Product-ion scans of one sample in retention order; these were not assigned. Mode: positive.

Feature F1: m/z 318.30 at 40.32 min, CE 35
Strong (> 25 %):
283.24,301.15
Weak (≤ 25 %):
266.19

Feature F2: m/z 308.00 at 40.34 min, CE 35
Strong (> 25 %):
243.94,265.86,279.91,308.03
Weak (≤ 25 %):
174.81,179.98,182.02,201.88,207.90,209.00,222.94,237.86,239.97,245.02,261.93,266.97,280.97,290.08,291.02

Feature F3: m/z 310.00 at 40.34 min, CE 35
Strong (> 25 %):
245.85,267.89,281.90,309.93
Weak (≤ 25 %):
114.03,176.83,180.00,201.94,203.74,207.96,209.06,210.03,211.15,217.83,239.76,244.01,246.90,263.92,268.92,282.88,292.03,293.02

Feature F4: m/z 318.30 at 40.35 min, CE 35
Strong (> 25 %):
283.23,301.16
Weak (≤ 25 %):
266.20

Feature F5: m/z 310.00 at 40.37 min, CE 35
Strong (> 25 %):
245.98,267.79,281.88,309.93
Weak (≤ 25 %):
113.97,174.89,176.78,180.02,201.82,203.91,207.95,208.96,209.86,224.90,243.94,245.05,246.92,264.88,268.83,282.76,291.36,292.06,292.99

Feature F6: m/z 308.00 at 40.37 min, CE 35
Strong (> 25 %):
243.98,265.82,279.92,307.92
Weak (≤ 25 %):
174.93,179.94,201.23,201.94,202.94,208.01,209.08,222.91,238.01,241.20,245.05,262.29,272.92,281.01,290.10,290.87

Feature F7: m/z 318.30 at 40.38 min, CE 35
Strong (> 25 %):
283.23,301.15
Weak (≤ 25 %):
266.19

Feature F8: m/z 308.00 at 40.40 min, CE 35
Strong (> 25 %):
243.96,265.91,279.97,307.94
Weak (≤ 25 %):
174.89,201.95,208.04,209.14,245.05,250.05,263.07,266.91,272.00,273.10,281.03,290.07,291.03

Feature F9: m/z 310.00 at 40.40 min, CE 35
Strong (> 25 %):
245.95,267.85,281.91,309.91
Weak (≤ 25 %):
113.96,176.84,179.97,201.88,203.90,207.96,208.92,210.05,211.07,239.86,243.91,245.20,246.95,265.05,268.98,282.87,291.99

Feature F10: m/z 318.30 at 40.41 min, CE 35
Strong (> 25 %):
283.20,301.17
Weak (≤ 25 %):
266.22

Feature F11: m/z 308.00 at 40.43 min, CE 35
Strong (> 25 %):
243.94,265.94,279.92,307.98
Weak (≤ 25 %):
174.83,179.79,201.89,208.06,209.02,222.85,237.93,239.92,245.00,266.88,272.65,281.05,290.09,291.03

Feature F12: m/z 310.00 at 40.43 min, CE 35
Strong (> 25 %):
245.95,267.79,281.86,309.90
Weak (≤ 25 %):
113.96,174.89,176.93,179.98,201.93,203.93,208.03,209.07,210.01,210.86,239.98,243.91,245.30,246.99,268.71,292.12,293.02

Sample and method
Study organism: Solanum lycopersicum
MS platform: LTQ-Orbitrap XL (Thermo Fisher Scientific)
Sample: dev stage: stage 2 fruit; organism: Solanum lycopersicum; tissue: fruit
Dataset: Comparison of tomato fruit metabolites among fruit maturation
